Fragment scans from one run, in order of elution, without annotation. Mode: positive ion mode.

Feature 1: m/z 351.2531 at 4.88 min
67.055|44
79.055|36
81.070|61
91.055|28
93.070|80
95.086|54
105.070|49
107.086|67
109.101|30
119.086|49
121.101|59
131.086|24
133.101|76
135.117|81
145.101|39
147.117|73
149.132|44
159.117|33
161.132|40
171.117|24
241.195|25
259.205|100

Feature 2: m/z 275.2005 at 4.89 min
55.055|19
67.055|26
69.070|22
79.055|20
81.070|40
83.086|17
91.055|49
93.070|31
95.086|28
105.070|83
107.086|29
109.101|14
119.086|81
121.101|24
131.086|29
133.101|100
145.101|29
147.117|74
149.096|16
159.117|27
161.132|18
275.200|96

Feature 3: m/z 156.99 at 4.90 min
53.940|2
72.938|2
73.938|1
74.938|30
78.998|4
92.948|10
97.008|12
106.992|28
110.071|2
113.964|2
114.966|2
115.964|100
116.960|1
116.972|2
125.003|43
126.956|2
131.974|1
133.975|22
142.077|1
156.990|1

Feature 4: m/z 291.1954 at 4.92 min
55.055|19
57.034|13
64.056|22
67.055|15
79.055|16
81.070|32
83.050|14
91.055|18
93.070|24
95.086|16
105.070|18
107.086|22
109.065|14
119.086|21
121.101|15
131.086|18
135.080|33
145.101|19
147.080|15
149.096|15
273.184|13
291.195|100

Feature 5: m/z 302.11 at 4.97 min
69.071|30
70.074|2
215.034|13
216.038|3
217.014|6
218.021|42
219.025|9
230.021|11
231.027|4
232.036|2
233.045|100
234.048|24
235.050|2
245.045|3

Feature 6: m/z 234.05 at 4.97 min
162.031|1
177.055|2
190.026|2
218.021|100
219.025|24
220.027|2
234.048|25

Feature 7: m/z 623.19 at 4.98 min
69.034|7
81.070|5
95.049|4
105.034|56
109.065|3
147.080|3
159.080|4
175.075|3
181.101|3
185.096|3
189.090|3
197.095|3
199.111|3
211.111|4
225.127|3
237.127|3
238.995|71
239.998|5
251.143|3
254.018|100
255.023|8
257.005|3

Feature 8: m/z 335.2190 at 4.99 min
62.036|5
69.070|8
81.070|11
93.070|6
95.086|10
107.086|9
109.101|9
118.952|6
119.085|7
121.101|7
121.966|7
145.101|6
167.840|6
231.028|9
294.242|9
296.944|12
317.211|7
335.219|100

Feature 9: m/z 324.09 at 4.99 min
62.061|4
67.055|1
81.070|1
95.086|1
159.076|2
238.995|100
239.998|24
241.000|2
254.018|41
255.022|12
256.023|1
257.005|3

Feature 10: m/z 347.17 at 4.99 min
67.055|1
69.070|19
70.074|1
81.070|2
93.070|2
105.070|1
107.086|2
114.091|2
119.086|1
121.101|2
133.102|2
149.097|1
157.101|1
215.034|4
218.021|10
230.022|4
231.028|5
232.036|2
233.044|100
234.048|27
245.045|5
246.048|1

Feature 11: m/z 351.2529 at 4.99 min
67.055|36
79.055|38
81.071|53
91.055|29
93.070|71
95.086|48
105.070|53
107.086|60
119.086|68
121.102|55
131.086|26
133.102|86
135.117|65
145.101|28
147.117|90
149.133|35
159.117|36
161.133|61
175.149|23
185.133|24
241.196|25
259.206|100

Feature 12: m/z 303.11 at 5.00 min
69.071|30
70.074|12
123.081|1
133.101|1
179.071|3
215.034|5
216.038|12
217.016|3
217.038|3
218.021|24
219.025|37
220.027|9
230.021|4
231.025|11
232.029|4
233.045|39
234.048|100
235.050|28
236.053|2
246.048|4

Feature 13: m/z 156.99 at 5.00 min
53.940|1
72.938|2
74.938|29
78.998|4
92.949|10
97.008|12
102.092|1
106.993|27
110.072|2
113.964|2
114.966|2
115.965|100
116.961|1
116.972|2
125.003|39
126.956|1
133.951|1
133.975|23
142.078|1
156.991|1

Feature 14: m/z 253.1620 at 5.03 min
69.071|4
81.070|11
93.070|7
95.086|15
105.070|30
107.086|9
109.101|11
119.086|100
120.089|6
121.101|12
123.117|11
133.101|13
135.117|6
137.132|6
147.117|23
149.133|4
159.117|3
161.132|6
163.148|5
177.164|5
203.179|26
253.162|51

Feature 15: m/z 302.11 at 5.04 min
67.055|2
69.070|29
70.074|3
88.076|2
95.086|2
107.086|2
119.086|2
145.101|3
161.096|2
173.133|4
215.034|13
216.037|2
217.013|6
218.021|43
219.024|8
230.021|10
231.026|4
232.035|2
233.044|100
234.048|24
235.049|2
245.044|3

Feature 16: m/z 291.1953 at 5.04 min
55.055|9
57.034|9
67.055|9
69.070|7
79.055|9
81.070|15
83.086|8
91.055|7
93.070|12
95.086|8
105.070|6
107.086|11
109.065|11
109.101|6
119.086|12
131.085|9
135.080|22
145.101|7
147.080|10
149.096|10
273.184|6
291.195|100

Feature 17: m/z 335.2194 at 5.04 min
57.034|3
67.055|6
81.070|4
97.101|4
107.020|3
107.085|4
109.065|3
109.101|4
119.086|4
133.101|6
195.100|4
335.218|100

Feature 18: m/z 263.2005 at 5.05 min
55.055|16
67.055|26
69.070|19
79.055|57
81.070|36
83.086|12
91.055|13
93.070|100
94.074|12
95.086|33
105.070|16
107.086|63
109.101|18
119.086|21
121.101|68
122.105|10
133.101|21
135.117|62
136.120|12
147.117|14
149.132|21
263.200|11

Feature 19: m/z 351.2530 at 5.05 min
67.055|41
79.055|38
81.070|53
91.054|23
93.070|72
95.086|36
105.070|48
107.086|57
109.101|27
119.086|60
121.101|59
131.085|28
133.101|72
135.117|51
145.101|30
147.117|71
149.132|31
159.117|24
161.132|54
185.132|26
241.195|23
259.205|100

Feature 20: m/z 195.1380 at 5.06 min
67.055|49
69.070|20
79.055|28
81.034|38
81.070|100
83.050|22
91.055|31
93.070|72
95.086|49
97.065|19
105.070|14
107.086|33
117.070|18
121.065|16
121.102|16
131.085|15
133.101|34
135.117|58
149.132|24
159.117|29
177.127|23
195.138|26

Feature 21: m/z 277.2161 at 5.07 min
55.055|14
67.055|29
69.070|18
79.055|52
81.070|36
83.086|12
91.055|10
93.070|100
95.086|33
97.102|7
105.070|12
107.086|59
109.101|17
119.086|14
121.101|60
133.101|15
135.117|71
147.117|12
149.132|27
161.133|9
163.148|6
277.216|15

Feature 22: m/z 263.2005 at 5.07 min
55.055|16
67.055|28
69.070|22
79.055|55
81.070|38
83.086|12
91.055|14
93.070|100
95.086|39
97.101|7
105.070|15
107.086|70
109.101|20
119.086|22
121.101|70
131.086|7
133.101|22
135.117|65
147.117|20
149.132|25
161.133|10
263.201|17

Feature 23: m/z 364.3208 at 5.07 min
57.071|2
70.066|2
86.060|3
88.076|8
91.055|100
92.058|4
102.091|6
104.071|2
118.087|6
131.000|2
174.990|4
189.005|6
199.026|4
212.238|2
242.248|13
254.248|4
256.263|54
257.267|4
272.258|34
273.260|3
364.321|29

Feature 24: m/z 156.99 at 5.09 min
53.940|1
72.938|2
73.938|1
74.938|30
78.997|4
92.948|11
97.008|11
106.992|25
110.072|2
113.964|2
114.965|2
115.964|100
116.961|1
116.972|2
125.003|37
126.955|2
133.975|23
134.971|1
142.078|1
144.966|1

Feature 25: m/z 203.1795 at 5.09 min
65.946|6
67.055|8
69.070|11
81.070|33
84.960|40
93.070|15
95.086|59
105.070|46
107.086|24
109.101|38
116.952|9
119.086|50
121.101|29
123.117|15
133.101|44
147.117|97
148.120|8
161.132|27
162.974|8
175.148|15
180.983|11
203.179|100

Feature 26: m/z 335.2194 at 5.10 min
55.055|21
57.034|28
67.055|78
69.070|31
79.055|35
81.070|100
91.054|9
93.070|43
95.086|89
105.070|23
107.086|51
109.101|47
121.101|43
123.081|8
131.085|10
133.101|22
135.116|37
145.101|9
147.117|12
149.132|24
261.221|10
335.219|56

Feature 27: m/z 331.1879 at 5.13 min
67.055|4
79.054|4
81.070|6
121.101|5
133.101|5
135.116|4
159.117|5
244.984|5
269.269|4
285.853|10
308.869|8
331.186|100

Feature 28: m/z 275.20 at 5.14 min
55.055|17
64.055|27
67.055|17
69.070|19
79.055|16
81.070|35
83.086|15
91.055|40
93.070|32
95.086|28
105.070|67
107.086|31
109.102|13
119.086|57
121.101|17
131.086|24
133.101|79
145.101|29
147.117|59
159.117|26
161.132|18
275.200|100

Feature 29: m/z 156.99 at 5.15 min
53.940|1
72.938|2
73.938|1
74.938|30
78.997|5
92.948|11
97.008|11
102.091|1
106.992|24
110.071|3
113.964|2
114.965|1
115.964|100
116.961|2
116.973|2
125.003|39
126.955|2
133.975|24
142.077|1
156.990|1

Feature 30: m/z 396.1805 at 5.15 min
55.055|2
63.970|2
63.974|3
67.055|3
81.070|3
83.050|13
95.050|7
98.097|38
99.100|4
109.065|2
151.112|27
152.115|2
182.154|5
231.053|4
246.076|100
247.079|8
311.117|17
312.120|4
314.139|2

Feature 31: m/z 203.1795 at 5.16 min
67.055|8
69.070|11
81.070|34
83.086|7
84.960|31
91.054|7
93.070|14
95.086|53
105.070|38
107.086|28
109.101|42
119.086|44
121.101|25
123.117|13
133.101|51
135.117|7
147.117|93
148.120|9
161.132|26
175.148|9
180.983|8
203.179|100

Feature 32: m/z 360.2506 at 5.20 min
67.055|2
69.070|2
79.055|3
81.070|2
84.045|3
85.065|2
86.060|3
93.070|2
107.085|2
121.101|2
135.117|2
142.094|2
218.046|2
301.213|1
360.251|100

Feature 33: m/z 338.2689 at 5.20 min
62.061|100
67.055|25
69.070|13
79.055|10
81.070|15
93.070|16
95.049|8
95.086|12
107.086|15
109.101|10
119.086|9
121.101|5
123.117|5
124.112|5
133.101|8
135.116|9
147.117|9
151.111|17
196.133|61
214.143|25
277.215|8
320.258|33

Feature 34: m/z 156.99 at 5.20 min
53.940|1
64.052|2
72.938|2
74.938|29
78.997|4
92.948|11
97.008|10
106.992|21
110.071|2
113.964|2
114.965|1
115.964|100
116.961|1
116.972|2
125.002|34
126.955|1
133.975|24
156.990|1

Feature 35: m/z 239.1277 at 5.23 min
119.086|2
133.101|2
143.086|2
147.081|4
161.096|15
162.100|2
165.091|2
175.111|2
177.091|3
178.099|9
179.106|21
180.110|2
189.091|15
190.098|4
193.122|24
194.126|2
203.106|9
206.093|10
207.097|1
221.117|100
222.120|12
239.127|16

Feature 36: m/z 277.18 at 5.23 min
55.055|8
67.055|13
69.070|10
79.055|21
81.070|27
83.086|6
91.055|6
93.070|41
95.086|17
105.070|6
107.086|29
109.065|7
109.101|9
111.044|11
119.086|8
121.101|32
133.101|9
135.117|28
137.060|100
138.063|5
147.117|8
149.132|12

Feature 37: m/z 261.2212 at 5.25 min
67.055|47
79.055|51
81.070|74
93.070|100
95.086|65
105.070|25
107.086|90
109.101|33
119.086|28
121.101|91
131.086|23
133.101|29
135.117|82
145.101|28
147.117|31
149.132|71
159.117|24
161.132|30
163.148|54
173.132|25
243.211|60
261.221|70

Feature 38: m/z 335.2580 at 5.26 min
57.034|31
67.055|63
69.070|21
79.055|22
81.070|100
83.086|17
93.070|44
95.086|93
105.070|17
107.086|39
109.101|53
119.086|20
121.101|47
123.117|26
133.101|19
135.117|49
145.101|17
147.117|18
149.132|37
161.132|18
261.221|24
335.258|22

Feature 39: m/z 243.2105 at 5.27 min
67.055|10
81.070|16
91.055|8
93.070|10
95.086|18
105.070|10
107.086|12
109.101|17
119.086|15
121.101|19
131.085|16
133.101|21
135.117|15
145.101|27
147.117|28
149.132|10
159.117|28
161.132|35
173.132|37
187.148|31
201.164|20
243.210|100

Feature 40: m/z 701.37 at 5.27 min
135.023|1
159.023|3
171.023|2
175.018|1
177.035|1
185.041|1
187.018|1
205.029|1
259.078|1
347.094|6
348.099|5
537.304|27
538.307|100
539.309|33
540.311|2
701.361|52

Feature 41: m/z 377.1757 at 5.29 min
67.055|5
81.070|7
93.070|9
95.086|6
98.097|6
107.086|7
109.101|6
119.086|5
121.101|6
145.101|6
147.117|4
165.089|4
214.886|4
299.187|8
317.197|10
329.172|8
360.964|4
377.177|100

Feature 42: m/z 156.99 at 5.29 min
53.940|1
72.938|2
74.938|30
78.997|3
92.948|10
97.008|9
106.992|20
110.071|2
113.964|1
114.966|1
115.964|100
116.961|1
116.972|1
125.003|31
126.956|1
133.975|24
142.078|2
156.991|1

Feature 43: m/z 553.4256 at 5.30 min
55.055|38
67.055|55
69.070|48
81.070|88
93.070|47
95.086|100
107.086|52
109.101|58
119.086|57
121.101|47
131.086|51
133.101|52
143.086|39
145.101|68
147.117|38
157.101|53
159.117|57
171.117|50
173.133|36
185.133|54
199.148|38
553.427|44

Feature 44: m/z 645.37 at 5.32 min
169.016|17
174.990|58
177.021|18
183.032|17
185.011|40
189.006|100
191.037|22
199.026|39
201.006|19
203.021|38
205.053|16
215.021|30
225.041|20
237.042|19
239.057|16
249.042|16
263.058|20
277.073|23
330.122|16
331.135|29
332.139|23
333.136|54

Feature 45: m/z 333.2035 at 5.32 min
131.000|34
140.984|25
143.000|27
155.000|22
157.016|23
167.000|23
169.016|33
170.995|18
174.990|82
177.020|28
181.016|21
183.032|22
185.010|41
189.006|100
191.036|23
197.011|16
199.026|36
201.006|18
203.021|30
209.010|17
215.021|26
315.163|78

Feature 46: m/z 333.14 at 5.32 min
131.000|31
140.985|24
143.000|25
155.000|24
157.015|18
167.000|20
169.016|27
170.995|20
174.990|85
177.021|26
181.015|22
183.032|22
185.011|53
189.005|100
191.036|21
199.026|32
201.006|22
203.021|34
209.011|18
211.026|16
215.020|18
315.162|84

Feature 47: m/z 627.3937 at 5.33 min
174.990|1
185.010|2
189.006|4
199.026|1
203.021|1
215.021|1
241.111|1
259.121|1
315.163|74
316.166|6
333.173|100
334.176|11
351.182|18
356.190|4

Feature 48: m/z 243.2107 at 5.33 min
57.071|6
69.071|8
81.070|12
95.086|16
105.070|9
107.086|13
109.101|10
119.086|13
121.101|12
131.086|14
133.101|15
135.117|12
145.101|24
147.117|17
149.133|9
159.117|33
161.133|14
173.133|41
187.148|50
188.153|7
201.164|29
243.211|100

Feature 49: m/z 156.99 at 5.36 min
72.938|1
74.938|29
78.998|3
92.948|11
97.008|9
102.092|1
106.992|19
110.071|2
113.964|2
114.966|1
115.964|100
116.961|1
116.972|2
125.003|30
126.955|1
129.070|1
133.975|22
142.077|2
156.990|1

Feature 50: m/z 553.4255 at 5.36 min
67.055|66
69.070|48
81.070|89
83.086|36
93.070|43
95.086|100
105.070|36
107.086|55
109.101|59
119.086|56
121.101|50
131.085|49
133.101|60
145.101|67
147.117|46
157.101|62
159.117|56
171.117|60
173.132|50
185.132|53
199.148|44
553.425|57

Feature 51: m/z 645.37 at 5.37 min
170.995|20
174.990|52
185.010|42
189.005|100
191.037|21
199.027|36
201.006|25
203.021|48
205.052|19
211.026|21
215.020|26
219.068|17
223.027|18
235.026|21
237.042|18
251.057|19
263.058|21
277.072|24
330.124|18
331.134|27
332.139|20
333.136|75

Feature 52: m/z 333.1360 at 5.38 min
131.000|33
140.984|23
143.000|21
155.000|25
157.016|25
167.000|22
169.016|35
170.995|23
174.990|78
177.021|36
181.016|24
183.032|21
185.011|50
189.006|100
191.037|22
199.026|36
201.006|26
203.021|38
209.011|18
211.026|15
215.021|20
315.163|66

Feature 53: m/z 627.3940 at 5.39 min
119.086|1
174.990|3
185.011|1
189.006|3
315.163|69
316.165|6
333.173|100
334.177|10
351.183|18
352.190|1
356.189|4

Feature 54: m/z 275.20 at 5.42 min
55.055|16
67.055|23
69.070|19
79.055|25
81.070|39
83.086|16
91.055|43
93.070|31
95.086|27
105.070|69
107.086|27
109.101|14
119.086|71
121.101|19
131.086|20
133.101|92
135.117|14
145.101|32
147.117|63
159.117|20
161.133|14
275.200|100

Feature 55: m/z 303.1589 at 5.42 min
81.070|20
91.055|8
95.086|3
105.070|3
107.086|13
123.080|46
124.084|2
125.096|29
133.065|2
133.101|2
151.075|18
165.091|3
179.070|100
180.073|6
212.238|4
225.127|5
242.130|2
243.138|5
253.122|6
257.153|10
285.148|18
303.159|76

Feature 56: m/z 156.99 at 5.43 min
72.938|2
74.938|30
78.998|3
92.948|11
97.008|8
102.091|1
106.992|18
110.071|2
113.964|2
114.967|1
115.964|100
116.961|1
116.972|2
125.003|28
126.956|1
133.975|24
142.078|1
156.991|2

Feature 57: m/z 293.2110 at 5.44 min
55.055|5
67.055|6
69.070|4
79.055|6
81.070|13
83.086|5
91.055|5
93.070|7
95.049|5
95.086|7
97.101|4
105.070|5
107.086|12
109.065|6
109.101|5
119.086|6
121.101|5
133.101|5
147.117|5
149.096|4
275.200|7
293.211|100

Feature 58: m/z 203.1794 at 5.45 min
67.055|6
69.070|8
81.070|23
84.960|15
91.055|8
93.070|13
95.086|83
105.070|26
107.086|85
109.101|38
119.086|23
121.101|22
133.101|27
143.085|21
146.104|9
147.117|76
148.120|7
157.101|8
161.132|18
175.147|8
185.132|9
203.179|100

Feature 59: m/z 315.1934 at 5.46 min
62.061|2
64.052|16
64.056|8
69.070|2
81.070|2
83.086|3
95.086|2
107.086|4
109.101|3
119.085|2
121.101|3
131.086|3
145.065|2
173.132|2
187.112|100
188.115|8
199.111|7
213.127|4
219.869|2
227.143|9
269.189|3
315.195|20

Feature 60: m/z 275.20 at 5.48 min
55.055|20
57.034|29
67.055|29
69.071|25
79.055|20
81.070|38
91.055|54
93.070|32
95.086|36
105.070|83
107.086|30
117.070|18
119.086|88
121.101|20
131.086|33
133.101|100
145.101|35
147.117|76
159.117|29
161.133|20
219.174|79
275.201|94

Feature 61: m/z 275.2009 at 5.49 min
55.055|27
57.034|25
67.055|40
69.071|30
79.055|51
81.070|63
91.055|58
93.070|100
95.086|52
105.070|84
107.086|74
109.101|24
119.086|86
121.101|65
131.086|33
133.101|100
135.117|55
145.101|32
147.117|68
159.117|27
219.174|54
275.201|68

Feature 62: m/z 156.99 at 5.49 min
72.938|2
74.938|30
78.998|3
92.949|11
97.008|7
106.992|16
110.072|2
113.964|2
114.966|1
115.964|100
116.960|1
116.972|2
125.003|24
131.974|1
133.975|24
142.078|1
156.991|2

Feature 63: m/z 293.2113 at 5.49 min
55.055|11
57.034|23
67.055|19
79.055|12
81.070|29
91.055|14
93.070|22
95.086|24
105.070|18
107.086|22
109.101|13
111.044|12
119.086|19
121.101|15
131.085|15
133.101|20
135.117|15
137.096|13
149.096|12
219.174|100
275.200|12
293.210|31

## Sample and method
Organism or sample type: Euphorbiaceae
Acquired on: Q-Exactive Plus
Preparation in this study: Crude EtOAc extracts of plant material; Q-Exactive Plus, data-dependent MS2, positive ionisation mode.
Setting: New Caledonia
Method: Q-Exactive Plus, ddMS2, positive mode
Material: plant crude extract
Extract: ethyl acetate
Title: New Caledonian Euphorbiaceae part1
MassIVE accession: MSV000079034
